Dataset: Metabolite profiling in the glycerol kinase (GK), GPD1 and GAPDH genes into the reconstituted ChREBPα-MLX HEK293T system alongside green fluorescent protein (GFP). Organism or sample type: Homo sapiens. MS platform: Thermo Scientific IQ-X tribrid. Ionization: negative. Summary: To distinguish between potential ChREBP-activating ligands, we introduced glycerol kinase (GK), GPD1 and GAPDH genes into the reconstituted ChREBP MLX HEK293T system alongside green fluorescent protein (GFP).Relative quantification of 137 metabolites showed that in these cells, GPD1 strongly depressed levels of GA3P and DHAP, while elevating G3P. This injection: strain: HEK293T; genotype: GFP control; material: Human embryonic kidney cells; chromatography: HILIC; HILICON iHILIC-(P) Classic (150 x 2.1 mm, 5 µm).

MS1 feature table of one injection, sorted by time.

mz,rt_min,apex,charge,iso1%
87.973,5.86,1.5e4,-,-
311.115,5.89,2.0e5,1,11
310.119,5.89,4.7e4,-,-
432.162,5.89,3.9e4,-,-
152.048,5.89,3.1e4,-,-
202.120,5.89,1.5e4,-,-
213.034,5.89,1.4e4,-,-
228.010,5.92,1.3e5,1,8
352.088,5.92,7.7e4,1,12
226.083,5.92,7.6e4,-,-
171.066,5.92,5.9e4,-,-
177.057,5.92,4.4e4,-,-
388.172,5.92,2.4e4,-,-
192.044,5.92,2.2e4,-,-
351.091,5.92,2.0e4,-,-
187.030,5.92,2.0e4,-,-
252.088,5.92,1.7e4,-,-
493.066,5.92,1.6e4,-,-
333.012,5.94,2.0e5,1,12
292.104,5.94,1.4e5,-,-
798.334,5.94,8.4e4,1,38
275.071,5.94,7.8e4,-,-
296.007,5.94,6.6e4,-,-
165.019,5.94,5.6e4,-,-
185.022,5.94,5.3e4,-,-
332.016,5.94,4.6e4,-,-
259.059,5.94,3.2e4,-,-
276.126,5.94,3.2e4,-,-
265.015,5.94,2.7e4,-,-
162.023,5.94,2.5e4,-,-
276.091,5.94,1.8e4,-,-
228.994,5.94,1.7e4,-,-
330.167,5.94,1.6e4,-,-
410.989,5.94,1.5e4,-,-
193.033,5.94,1.3e4,-,-
216.099,5.97,9.0e4,-,-
373.984,5.97,5.0e4,-,-
404.167,5.97,4.0e4,1,22
187.061,5.97,4.0e4,-,-
450.173,5.97,3.8e4,-,-
252.000,5.97,3.3e4,-,-
356.146,5.97,2.5e4,-,-
259.076,5.97,2.2e4,-,-
214.049,5.97,1.9e4,-,-
316.151,5.97,1.8e4,-,-
163.840,5.97,1.8e4,-,-
340.998,5.97,1.8e4,-,-
255.110,5.97,1.7e4,-,-
291.065,5.97,1.5e4,-,-
286.912,5.99,1.6e5,-,-
288.909,5.99,7.1e4,-,-
268.901,5.99,5.1e4,-,-
312.908,5.99,4.0e4,-,-
152.884,5.99,3.0e4,-,-
150.886,5.99,2.9e4,-,-
336.898,5.99,2.8e4,-,-
287.911,5.99,2.5e4,-,-
378.098,5.99,2.5e4,-,-
270.898,5.99,2.5e4,-,-
268.801,5.99,2.4e4,-,-
161.039,5.99,1.8e4,-,-
234.931,5.99,1.7e4,-,-
440.144,5.99,1.6e4,-,-
314.905,5.99,1.6e4,-,-
263.055,5.99,1.6e4,-,-
224.093,5.99,1.4e4,-,-
233.924,5.99,1.4e4,-,-
175.072,6.02,1.6e5,-,-
116.075,6.02,5.5e4,-,-
315.131,6.02,3.8e4,-,-
116.076,6.02,3.2e4,-,-
254.103,6.02,1.7e4,-,-
548.203,6.02,1.7e4,-,-
293.114,6.04,7.4e4,-,-
249.055,6.04,6.2e4,-,-
238.039,6.04,6.1e4,-,-
319.097,6.04,5.8e4,-,-
502.215,6.04,5.3e4,1,23
361.007,6.04,4.4e4,-,-
265.093,6.04,2.8e4,-,-
199.054,6.04,2.1e4,-,-
216.010,6.04,2.1e4,-,-
277.032,6.04,1.8e4,-,-
220.082,6.04,1.5e4,-,-
272.036,6.07,7.5e4,-,-
303.120,6.07,4.4e4,1,20
201.124,6.07,4.0e4,-,-
277.086,6.07,3.1e4,-,-
331.984,6.07,1.9e4,-,-
299.136,6.07,1.8e4,-,-
362.102,6.07,1.6e4,-,-
206.067,6.09,1.2e5,1,9
232.082,6.09,5.8e4,-,-
246.080,6.09,4.8e4,-,-
110.061,6.09,3.9e4,-,-
81.046,6.12,1.7e5,-,-
125.036,6.12,1.5e5,-,-
78.986,6.12,3.9e4,-,-
150.886,6.12,3.1e4,-,-
290.070,6.12,2.2e4,-,-
140.072,6.12,1.9e4,-,-
74.962,6.12,1.5e4,-,-
212.093,6.12,1.3e4,-,-
293.068,6.14,1.9e5,1,10
118.992,6.14,1.8e5,-,-
116.035,6.14,1.7e5,-,-
302.105,6.14,1.7e5,1,15
237.124,6.14,1.4e5,1,18
297.004,6.14,1.4e5,-,-
295.007,6.14,1.2e5,-,-
215.055,6.14,1.1e5,-,-
147.030,6.14,1.0e5,-,-
169.834,6.14,1.0e5,-,-
188.075,6.14,9.2e4,-,-
88.040,6.14,8.8e4,-,-
158.046,6.14,8.4e4,-,-
265.148,6.14,8.4e4,-,-
132.030,6.14,7.9e4,-,-
239.023,6.14,7.4e4,-,-
256.989,6.14,7.3e4,-,-
167.837,6.14,7.0e4,-,-
150.033,6.14,6.9e4,-,-
292.072,6.14,6.8e4,-,-
130.957,6.14,6.6e4,-,-
98.025,6.14,6.4e4,-,-
87.045,6.14,6.2e4,-,-
305.081,6.14,6.0e4,-,-
279.099,6.14,6.0e4,-,-
171.831,6.14,5.8e4,-,-
127.015,6.14,5.5e4,-,-
128.072,6.14,4.4e4,-,-
289.086,6.14,4.4e4,-,-
148.991,6.14,3.8e4,-,-
312.085,6.14,3.8e4,-,-
276.996,6.14,3.8e4,-,-
301.109,6.14,3.8e4,-,-
327.181,6.14,3.6e4,-,-
231.087,6.14,3.3e4,-,-
171.066,6.14,3.1e4,-,-
273.098,6.14,2.9e4,-,-
337.086,6.14,2.8e4,-,-
143.071,6.14,2.8e4,-,-
209.976,6.14,2.7e4,-,-
309.171,6.14,2.5e4,-,-
417.180,6.14,2.4e4,-,-
229.071,6.14,2.4e4,-,-
399.188,6.14,2.3e4,-,-
219.106,6.14,2.2e4,-,-
201.077,6.14,2.2e4,-,-
144.085,6.14,2.1e4,-,-
229.108,6.14,1.8e4,-,-
299.000,6.14,1.8e4,-,-
100.004,6.14,1.8e4,-,-
160.842,6.14,1.8e4,-,-
173.045,6.14,1.8e4,-,-
794.547,6.14,1.6e4,-,-
291.102,6.14,1.6e4,-,-
138.860,6.14,1.5e4,-,-
321.094,6.14,1.5e4,-,-
113.735,6.14,1.4e4,-,-
318.980,6.14,1.4e4,-,-
170.082,6.14,1.3e4,-,-
246.044,6.16,2.2e5,1,14
129.056,6.16,1.7e5,1,6
338.082,6.16,1.2e5,1,28
136.892,6.16,1.0e5,-,-
136.863,6.16,1.0e5,-,-
227.104,6.16,1.0e5,-,-
274.999,6.16,1.0e5,-,-
85.004,6.16,9.6e4,-,-
248.973,6.16,8.9e4,-,-
126.905,6.16,8.1e4,-,-
276.109,6.16,7.6e4,-,-
112.040,6.16,6.7e4,-,-
221.012,6.16,6.0e4,-,-
135.895,6.16,5.3e4,-,-
189.077,6.16,5.2e4,-,-
73.029,6.16,4.9e4,-,-
262.061,6.16,4.9e4,-,-
103.040,6.16,4.5e4,-,-
102.056,6.16,4.1e4,-,-
292.032,6.16,4.0e4,-,-
152.884,6.16,3.9e4,-,-
156.066,6.16,3.8e4,-,-
159.066,6.16,3.6e4,-,-
86.025,6.16,3.2e4,-,-
217.071,6.16,3.2e4,-,-
282.084,6.16,3.1e4,-,-
265.039,6.16,3.0e4,-,-
207.979,6.16,2.9e4,-,-
247.082,6.16,2.9e4,-,-
168.989,6.16,2.7e4,-,-
215.092,6.16,2.5e4,-,-
295.096,6.16,2.5e4,-,-
445.083,6.16,2.2e4,-,-
259.083,6.16,2.1e4,-,-
113.036,6.16,2.1e4,-,-
282.098,6.16,1.9e4,-,-
131.071,6.16,1.9e4,-,-
257.103,6.16,1.8e4,-,-
308.186,6.16,1.8e4,-,-
185.082,6.16,1.8e4,-,-
103.015,6.16,1.8e4,-,-
254.080,6.16,1.6e4,-,-
243.087,6.16,1.6e4,-,-
202.083,6.16,1.6e4,-,-
198.077,6.16,1.6e4,-,-
271.082,6.16,1.6e4,-,-
169.062,6.16,1.6e4,-,-
114.379,6.16,1.5e4,-,-
168.067,6.16,1.4e4,-,-
127.040,6.16,1.4e4,-,-
177.040,6.16,1.3e4,-,-
158.082,6.19,7.1e4,-,-
174.023,6.19,5.1e4,-,-
104.035,6.19,2.5e4,-,-
197.022,6.19,2.2e4,-,-
226.816,6.19,1.7e4,-,-
140.035,6.19,1.6e4,-,-
97.029,6.19,1.6e4,-,-
82.030,6.19,1.3e4,-,-
290.099,6.21,1.4e5,-,-
337.095,6.21,1.2e5,-,-
273.109,6.21,1.1e5,-,-
89.022,6.21,1.1e5,-,-
125.024,6.21,5.3e4,-,-
230.078,6.21,4.1e4,-,-
397.116,6.21,4.1e4,-,-
95.014,6.21,3.8e4,-,-
107.035,6.21,3.5e4,-,-
433.193,6.21,2.3e4,-,-
187.042,6.21,1.8e4,-,-
83.014,6.21,1.7e4,-,-
110.097,6.24,2.1e5,1,16
170.833,6.24,1.8e5,-,-
126.031,6.24,1.7e5,-,-
178.051,6.24,1.7e5,-,-
193.013,6.24,1.6e5,-,-
259.130,6.24,1.5e5,-,-
288.778,6.24,1.4e5,-,-
74.025,6.24,1.2e5,-,-
217.017,6.24,1.2e5,-,-
168.836,6.24,1.2e5,-,-
114.031,6.24,1.1e5,-,-
153.067,6.24,1.0e5,-,-
260.089,6.24,1.0e5,-,-
130.051,6.24,1.0e5,-,-
164.012,6.24,9.9e4,-,-
172.830,6.24,9.5e4,-,-
361.007,6.24,9.3e4,-,-
128.039,6.24,8.8e4,-,-
204.087,6.24,8.8e4,-,-
317.099,6.24,8.6e4,-,-
205.052,6.24,8.2e4,-,-
195.010,6.24,8.1e4,-,-
76.970,6.24,8.0e4,-,-
311.047,6.24,7.8e4,-,-
85.029,6.24,7.7e4,-,-
145.051,6.24,6.8e4,-,-
217.020,6.24,6.7e4,-,-
212.023,6.24,5.9e4,-,-
240.088,6.24,5.3e4,-,-
205.083,6.24,5.3e4,-,-
191.020,6.24,5.2e4,-,-
290.775,6.24,5.1e4,-,-
129.019,6.24,4.9e4,-,-
290.088,6.24,4.4e4,-,-
140.010,6.24,4.2e4,-,-
192.066,6.24,4.1e4,-,-
174.828,6.24,3.7e4,-,-
112.015,6.24,3.6e4,-,-
214.201,6.24,3.6e4,-,-
302.066,6.24,3.5e4,-,-
269.088,6.24,3.5e4,-,-
158.034,6.24,3.3e4,-,-
99.926,6.24,3.3e4,-,-
215.869,6.24,3.2e4,-,-
217.108,6.24,3.2e4,-,-
217.049,6.24,3.0e4,-,-
217.046,6.24,2.9e4,-,-
99.009,6.24,2.9e4,-,-
162.041,6.24,2.7e4,-,-
117.056,6.24,2.7e4,-,-
355.097,6.24,2.6e4,-,-
700.189,6.24,2.5e4,-,-
317.109,6.24,2.2e4,-,-
96.009,6.24,2.2e4,-,-
137.024,6.24,2.2e4,-,-
137.892,6.24,2.1e4,-,-
154.975,6.24,2.0e4,-,-
241.029,6.24,2.0e4,-,-
186.077,6.24,1.9e4,-,-
129.032,6.24,1.9e4,-,-
128.010,6.24,1.6e4,-,-
362.969,6.24,1.5e4,-,-
96.045,6.24,1.5e4,-,-
80.965,6.24,1.4e4,-,-
110.899,6.26,2.0e5,-,-
109.077,6.26,1.5e5,-,-
88.004,6.26,1.1e5,-,-
126.998,6.26,8.7e4,-,-
319.006,6.26,7.2e4,1,23
282.033,6.26,7.0e4,-,-
72.943,6.26,5.3e4,-,-
246.109,6.26,4.5e4,-,-
128.892,6.26,3.6e4,-,-
84.009,6.26,3.6e4,-,-
422.178,6.26,3.6e4,-,-
203.092,6.26,2.9e4,-,-
150.023,6.26,2.5e4,-,-
204.056,6.26,2.1e4,-,-
318.010,6.26,2.0e4,-,-
360.011,6.26,2.0e4,-,-
122.025,6.26,1.7e4,-,-
89.247,6.26,1.5e4,-,-
100.971,6.26,1.4e4,-,-
171.077,6.28,1.7e5,1,8
312.999,6.28,1.2e5,-,-
144.066,6.28,5.0e4,-,-
142.973,6.28,4.3e4,-,-
140.976,6.28,4.1e4,-,-
99.045,6.28,4.0e4,-,-
130.889,6.28,3.9e4,-,-
132.946,6.28,3.3e4,-,-
72.993,6.28,3.0e4,-,-
258.021,6.28,2.6e4,-,-
320.110,6.28,2.1e4,-,-
362.103,6.28,2.0e4,-,-
127.051,6.28,2.0e4,-,-
216.088,6.31,1.7e5,-,-
84.045,6.31,1.3e5,-,-
96.973,6.31,8.2e4,-,-
322.083,6.31,7.1e4,-,-
163.840,6.31,4.7e4,-,-
165.837,6.31,4.0e4,-,-
96.976,6.31,2.7e4,-,-
112.988,6.31,2.5e4,-,-
123.949,6.31,1.9e4,-,-
112.989,6.31,1.9e4,-,-
132.886,6.31,1.8e4,-,-
126.056,6.31,1.7e4,-,-
145.062,6.33,1.2e5,-,-
279.053,6.33,9.4e4,-,-
228.099,6.33,7.1e4,-,-
87.973,6.33,3.6e4,-,-
302.136,6.33,3.5e4,-,-
278.056,6.33,2.6e4,-,-
89.970,6.33,2.3e4,-,-
161.026,6.33,1.5e4,-,-
239.004,6.36,7.8e4,-,-
70.946,6.36,5.3e4,-,-
232.094,6.36,5.0e4,-,-
114.020,6.36,3.0e4,-,-
291.066,6.36,2.2e4,-,-
316.981,6.36,2.1e4,-,-
238.007,6.36,1.9e4,-,-
376.082,6.38,3.4e4,1,15
242.114,6.38,2.8e4,-,-
307.115,6.38,1.7e4,-,-
784.149,6.41,1.2e5,1,34
283.068,6.41,3.9e4,-,-
201.088,6.41,3.5e4,-,-
162.041,6.41,2.5e4,-,-
455.097,6.41,2.3e4,-,-
198.954,6.43,2.2e4,-,-
342.119,6.46,1.1e5,-,-
175.072,6.46,1.1e5,-,-
290.088,6.46,7.2e4,-,-
232.925,6.46,6.0e4,-,-
242.080,6.46,1.7e4,-,-
263.071,6.49,2.2e5,1,8
75.009,6.49,2.1e5,-,-
293.081,6.49,2.1e5,-,-
277.032,6.49,1.7e5,-,-
282.109,6.49,1.6e5,-,-
133.052,6.49,1.4e5,-,-
152.996,6.49,1.2e5,-,-
78.959,6.49,1.1e5,-,-
253.999,6.49,1.0e5,-,-
144.067,6.49,1.0e5,-,-
113.024,6.49,9.6e4,-,-
231.099,6.49,8.5e4,-,-
286.912,6.49,8.3e4,-,-
129.019,6.49,7.8e4,-,-
84.045,6.49,7.7e4,-,-
233.042,6.49,7.6e4,-,-
103.999,6.49,6.9e4,-,-
181.029,6.49,6.8e4,-,-
202.083,6.49,6.7e4,-,-
220.083,6.49,6.0e4,-,-
185.057,6.49,5.8e4,-,-
171.041,6.49,5.4e4,-,-
172.958,6.49,5.1e4,-,-
277.086,6.49,4.9e4,-,-
152.884,6.49,4.8e4,-,-
192.033,6.49,4.8e4,-,-
449.189,6.49,4.8e4,-,-
83.014,6.49,4.6e4,-,-
150.886,6.49,4.5e4,-,-
215.056,6.49,4.4e4,-,-
